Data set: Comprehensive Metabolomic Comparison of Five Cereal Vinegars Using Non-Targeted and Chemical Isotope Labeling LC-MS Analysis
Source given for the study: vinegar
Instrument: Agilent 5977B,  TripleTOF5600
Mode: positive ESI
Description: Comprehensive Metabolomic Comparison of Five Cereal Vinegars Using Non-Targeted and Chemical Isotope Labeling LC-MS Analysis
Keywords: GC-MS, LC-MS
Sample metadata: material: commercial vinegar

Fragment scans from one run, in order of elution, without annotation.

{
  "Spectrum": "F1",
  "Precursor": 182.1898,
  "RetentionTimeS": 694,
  "peakList": {"55.0574": 0.34,"83.0484": 0.03,"83.0870": 0.24,"100.1146": 0.11,"122.9481": 0.31,"140.9565": 0.29,"182.1927": 1.00}
}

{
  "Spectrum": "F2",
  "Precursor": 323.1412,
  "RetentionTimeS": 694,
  "peakList": {"107.0570": 0.11,"127.0472": 0.04,"128.0482": 0.08,"136.0743": 0.06,"143.0748": 0.06,"144.0797": 0.21,"156.0818": 0.26,"156.8866": 0.11,"163.0461": 0.04,"167.0729": 0.48,"168.0924": 0.04,"204.0856": 0.05,"217.0867": 0.26,"236.1065": 0.10,"240.0741": 0.05,"241.0745": 0.05,"241.0931": 0.17,"246.0878": 0.62,"247.0958": 0.05,"259.0841": 0.05,"260.1053": 1.00,"306.1199": 0.32}
}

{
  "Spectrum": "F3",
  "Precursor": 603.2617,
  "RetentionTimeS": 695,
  "peakList": {"205.9690": 0.02,"239.1828": 0.07,"319.0426": 0.08,"347.0876": 1.00,"603.2706": 0.26}
}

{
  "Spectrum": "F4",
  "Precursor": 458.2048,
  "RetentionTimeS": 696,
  "peakList": {"86.1002": 0.18,"120.0811": 0.52,"121.0830": 0.10,"171.1089": 0.37,"228.1384": 1.00,"257.1802": 0.24,"257.1943": 0.15,"308.0948": 0.50}
}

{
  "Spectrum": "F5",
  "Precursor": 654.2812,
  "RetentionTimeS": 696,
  "peakList": {"101.0720": 0.08,"144.0792": 0.14,"170.0950": 0.06,"185.0900": 0.09,"197.1266": 0.21,"199.0645": 0.09,"215.1396": 1.00,"216.0981": 0.09,"242.1494": 0.08,"265.1143": 0.11,"267.1346": 0.12,"302.1652": 0.13,"353.1814": 0.33,"395.1934": 0.06,"422.2121": 0.31,"440.2183": 0.56,"537.2845": 0.12,"618.2297": 0.07,"618.2784": 0.15,"636.2977": 0.16,"636.3215": 0.24,"636.3521": 0.26}
}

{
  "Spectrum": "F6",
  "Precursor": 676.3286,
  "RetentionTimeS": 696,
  "peakList": {"175.0949": 0.02,"188.0373": 0.03,"201.1317": 0.01,"258.2024": 0.02,"375.1611": 0.03,"434.1985": 0.06,"462.2039": 0.08,"547.2504": 0.03,"577.2510": 0.02,"577.2645": 0.10,"676.3198": 1.00}
}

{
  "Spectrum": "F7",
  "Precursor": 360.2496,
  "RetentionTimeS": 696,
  "peakList": {"74.0230": 0.07,"84.0820": 0.14,"86.0984": 0.52,"155.1283": 0.02,"158.1092": 0.11,"158.1216": 0.12,"167.0740": 0.02,"175.1428": 0.20,"184.1073": 0.07,"201.1232": 1.00,"229.1307": 0.10,"360.2527": 0.54}
}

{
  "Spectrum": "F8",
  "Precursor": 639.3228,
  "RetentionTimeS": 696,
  "peakList": {"70.0648": 0.24,"143.0875": 0.16,"186.0859": 0.32,"229.1526": 0.72,"230.1220": 0.15,"264.1194": 0.36,"299.1354": 0.59,"327.1281": 0.34,"327.1475": 0.18,"329.1566": 0.68,"347.1671": 0.38,"357.1440": 0.29,"375.1543": 0.39,"393.1574": 0.13,"555.2647": 0.84,"555.2891": 0.20,"567.2770": 0.32,"585.2896": 0.82,"585.3165": 0.62,"603.2791": 1.00,"621.3190": 0.42,"639.3223": 0.99}
}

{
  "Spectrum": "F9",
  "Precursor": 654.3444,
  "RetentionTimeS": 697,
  "peakList": {"70.0654": 0.10,"197.1240": 0.06,"198.0881": 0.15,"199.0665": 0.08,"215.1399": 1.00,"225.1165": 0.10,"249.1210": 0.07,"267.1270": 0.05,"302.1721": 0.38,"313.1452": 0.08,"331.1417": 0.06,"353.1650": 0.13,"353.1866": 0.15,"422.2022": 0.16,"440.2168": 0.56,"600.1755": 0.08,"618.2370": 0.08,"618.2793": 0.24,"619.2839": 0.05,"636.3301": 0.42,"636.3702": 0.08,"654.3403": 0.07}
}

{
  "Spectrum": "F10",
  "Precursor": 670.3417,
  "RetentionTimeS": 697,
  "peakList": {"86.0966": 0.20,"170.0459": 0.02,"199.1721": 0.10,"204.0978": 0.23,"317.1789": 0.22,"343.0082": 0.03,"354.1696": 0.20,"430.2304": 0.07,"439.2522": 0.15,"439.2699": 0.04,"467.2440": 1.00,"524.2778": 0.42,"634.1968": 0.09,"670.3392": 0.29}
}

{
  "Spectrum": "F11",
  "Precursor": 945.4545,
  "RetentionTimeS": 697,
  "peakList": {"338.2080": 0.39,"909.4087": 0.11,"927.4336": 0.21,"945.4592": 1.00}
}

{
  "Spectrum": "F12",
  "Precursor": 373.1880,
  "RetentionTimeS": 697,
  "peakList": {"73.0470": 0.30,"86.0975": 0.09,"133.0059": 0.14,"149.0466": 0.07,"158.0977": 0.21,"168.0759": 0.17,"171.0659": 0.07,"185.1065": 0.20,"230.1443": 0.10,"250.9615": 0.20,"250.9922": 0.26,"252.9702": 0.51,"266.9881": 0.10,"267.0022": 0.07,"267.0195": 0.18,"267.9986": 0.16,"268.0127": 0.07,"268.9969": 1.00,"270.9729": 0.17,"277.1829": 0.09,"281.0650": 0.07,"357.0728": 0.75}
}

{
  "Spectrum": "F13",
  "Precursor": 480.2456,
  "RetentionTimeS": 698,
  "peakList": {"86.0962": 0.28,"98.0266": 0.12,"115.0524": 0.22,"156.0727": 0.13,"157.0625": 0.26,"174.0875": 0.74,"180.1078": 0.17,"184.0765": 0.16,"185.0505": 0.17,"201.1322": 0.24,"202.0752": 0.73,"238.1171": 0.37,"267.1533": 0.14,"269.1516": 0.31,"279.1441": 0.49,"279.1716": 0.35,"280.1209": 0.26,"297.1438": 0.32,"297.1635": 0.34,"315.1419": 0.11,"315.1645": 1.00,"463.2115": 0.18}
}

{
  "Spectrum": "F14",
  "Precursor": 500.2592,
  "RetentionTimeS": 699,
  "peakList": {"84.0468": 0.12,"86.0985": 0.31,"132.1019": 0.30,"164.0695": 0.24,"192.0677": 1.00,"209.1243": 0.16,"210.0784": 0.22,"219.0748": 0.42,"220.0626": 0.72,"228.0775": 0.10,"237.1223": 0.13,"255.1702": 0.64,"305.1451": 0.43,"341.1631": 0.12,"351.1503": 0.12,"356.2196": 0.41,"366.1883": 0.41,"366.2090": 0.41,"368.2268": 0.17,"428.2081": 0.13,"434.2207": 0.68,"464.2325": 0.19}
}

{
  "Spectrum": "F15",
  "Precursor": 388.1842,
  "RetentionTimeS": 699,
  "peakList": {"72.0816": 0.01,"73.0483": 0.07,"128.0332": 0.05,"129.0522": 0.05,"188.0702": 0.13,"195.1084": 0.04,"211.0993": 0.04,"223.0976": 0.02,"241.1152": 0.24,"248.9886": 0.02,"250.9606": 0.07,"250.9726": 0.03,"265.0164": 0.01,"266.9989": 0.32,"281.0439": 0.02,"281.0597": 0.02,"355.0465": 0.01,"355.0698": 0.20,"358.1647": 0.12,"358.1817": 0.03,"371.1053": 0.03,"388.1798": 1.00}
}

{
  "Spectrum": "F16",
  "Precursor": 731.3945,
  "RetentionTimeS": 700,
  "peakList": {"86.0976": 0.04,"166.0858": 0.05,"173.1286": 1.00,"201.1259": 0.69,"366.1737": 0.15,"366.1935": 0.22,"366.2100": 0.27,"366.2339": 0.07,"388.1857": 0.43}
}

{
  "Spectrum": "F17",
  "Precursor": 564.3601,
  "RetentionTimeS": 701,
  "peakList": {"89.0648": 0.13,"133.0816": 0.08,"177.1100": 0.06,"330.1985": 0.08,"461.2654": 0.05,"547.3168": 0.45,"547.3420": 0.56,"564.3643": 1.00}
}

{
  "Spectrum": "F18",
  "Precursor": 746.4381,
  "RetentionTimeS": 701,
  "peakList": {"227.1706": 0.06,"230.1262": 0.06,"244.1358": 0.30,"245.1287": 0.07,"248.1474": 0.07,"325.2065": 0.15,"343.2224": 0.23,"354.1958": 0.08,"449.2828": 0.98,"692.3935": 0.33,"692.4235": 1.00,"728.3880": 0.57,"728.4223": 0.34}
}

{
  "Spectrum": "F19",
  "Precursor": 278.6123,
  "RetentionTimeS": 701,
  "peakList": {"65.0411": 0.05,"93.0350": 0.03,"121.0302": 0.08,"149.0239": 1.00,"201.0483": 0.16}
}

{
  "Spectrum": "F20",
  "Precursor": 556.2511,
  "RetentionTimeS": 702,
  "peakList": {"120.0798": 0.36,"229.1251": 0.15,"279.1290": 0.39,"307.1318": 0.15,"313.1205": 0.62,"317.1387": 0.26,"325.1292": 0.31,"327.1470": 0.15,"341.1249": 0.20,"343.1124": 0.18,"345.1718": 0.16,"353.1137": 0.50,"361.1352": 0.28,"394.1657": 0.39,"466.1803": 1.00,"472.1884": 0.17,"472.2101": 0.73,"472.2339": 0.23,"484.2178": 0.36,"502.2098": 0.75,"502.2284": 0.19,"556.2443": 0.74}
}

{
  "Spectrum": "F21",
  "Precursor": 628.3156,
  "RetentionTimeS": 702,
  "peakList": {"192.0626": 0.14,"237.0921": 0.30,"245.1818": 0.08,"290.1147": 0.17,"325.1850": 0.27,"348.1161": 1.00,"461.1927": 0.32,"562.2947": 0.35}
}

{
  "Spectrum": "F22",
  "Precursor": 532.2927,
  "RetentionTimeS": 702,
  "peakList": {"159.1077": 1.00,"187.1010": 0.27,"514.2523": 0.90}
}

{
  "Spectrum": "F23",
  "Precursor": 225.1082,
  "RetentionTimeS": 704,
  "peakList": {"73.0529": 0.05,"116.9958": 0.05,"164.9607": 0.13,"164.9661": 0.05,"176.9842": 0.11,"190.9699": 0.03,"191.0138": 0.14,"192.0000": 0.06,"192.9978": 1.00,"209.0213": 0.09,"209.0335": 0.48}
}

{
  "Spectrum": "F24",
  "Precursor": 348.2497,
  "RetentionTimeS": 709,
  "peakList": {"55.0558": 0.03,"72.0829": 0.16,"86.0968": 0.34,"118.0848": 0.09,"132.0982": 0.17,"144.0965": 0.09,"144.1059": 0.07,"158.1150": 1.00,"172.0917": 0.09,"172.1056": 0.03,"186.1094": 0.12,"302.8112": 0.05,"303.1878": 0.11}
}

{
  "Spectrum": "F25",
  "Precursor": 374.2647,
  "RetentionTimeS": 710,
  "peakList": {"61.0130": 0.13,"69.0697": 0.24,"70.0690": 0.25,"73.0485": 0.25,"86.0975": 0.93,"98.9848": 0.19,"130.0887": 0.14,"148.0905": 0.15,"167.0839": 0.41,"199.1822": 1.00,"215.0754": 0.18,"227.1631": 0.57,"243.1650": 0.26,"250.0015": 0.13,"252.9669": 0.53,"267.9937": 0.27,"268.9926": 0.27,"269.1292": 0.27,"269.9969": 0.86,"283.0501": 0.28,"356.2665": 0.32,"358.0692": 0.87}
}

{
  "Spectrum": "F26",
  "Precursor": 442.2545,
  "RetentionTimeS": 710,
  "peakList": {"70.0655": 0.06,"84.0425": 0.10,"86.0976": 0.66,"93.0416": 0.07,"110.0699": 0.65,"176.0906": 0.14,"199.1767": 1.00,"221.0999": 0.31,"227.1642": 0.16,"227.1762": 0.52,"273.1261": 0.40,"301.1230": 0.24,"319.1351": 0.68,"329.1211": 0.85}
}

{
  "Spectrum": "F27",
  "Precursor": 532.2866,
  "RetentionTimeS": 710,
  "peakList": {"116.0732": 0.01,"130.0682": 0.05,"203.0827": 0.11,"245.0902": 0.17,"245.1022": 0.04,"262.1187": 0.06,"401.1898": 0.23,"419.1877": 0.23,"419.2090": 0.42,"440.0480": 0.04,"514.2328": 0.04,"514.2905": 0.04,"532.2917": 1.00}
}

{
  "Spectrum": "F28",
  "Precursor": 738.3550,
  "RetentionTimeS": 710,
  "peakList": {"152.0648": 0.08,"229.1526": 0.47,"269.1286": 0.16,"281.1306": 0.06,"297.1234": 0.10,"299.1359": 0.38,"309.1194": 0.13,"327.1377": 0.14,"363.1426": 0.06,"410.1678": 0.10,"426.1572": 0.31,"438.1524": 0.07,"438.1751": 0.07,"456.1652": 0.36,"456.1852": 0.20,"474.1635": 0.08,"654.3005": 0.23,"654.3328": 0.08,"666.3123": 0.27,"684.3142": 1.00,"684.3604": 0.13,"720.3243": 0.38}
}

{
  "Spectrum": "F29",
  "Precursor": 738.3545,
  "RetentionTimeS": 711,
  "peakList": {"209.0937": 0.12,"229.1548": 0.78,"269.1340": 0.41,"297.1196": 0.23,"299.1374": 0.52,"317.1535": 0.19,"327.1339": 0.28,"340.1948": 0.14,"410.1797": 0.26,"426.1630": 0.59,"456.1690": 0.74,"456.1957": 0.25,"576.2933": 0.16,"654.2950": 0.19,"654.3125": 0.25,"654.3456": 0.25,"666.3173": 0.50,"684.3060": 1.00,"684.3318": 0.68,"720.3344": 0.49,"720.3704": 0.19,"720.3855": 0.13}
}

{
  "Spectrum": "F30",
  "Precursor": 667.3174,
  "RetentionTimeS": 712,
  "peakList": {"210.0807": 0.08,"229.1550": 0.72,"246.1162": 0.08,"255.1199": 0.08,"264.1109": 0.12,"264.1266": 0.14,"273.1113": 0.16,"327.1339": 0.78,"329.1488": 0.08,"355.1246": 0.43,"357.1371": 0.31,"367.1286": 0.15,"385.1355": 0.18,"385.1516": 0.22,"403.1496": 0.25,"466.2099": 0.13,"583.2770": 0.67,"595.2932": 0.15,"613.2830": 1.00,"613.3365": 0.09,"631.2886": 0.17,"649.3163": 0.41}
}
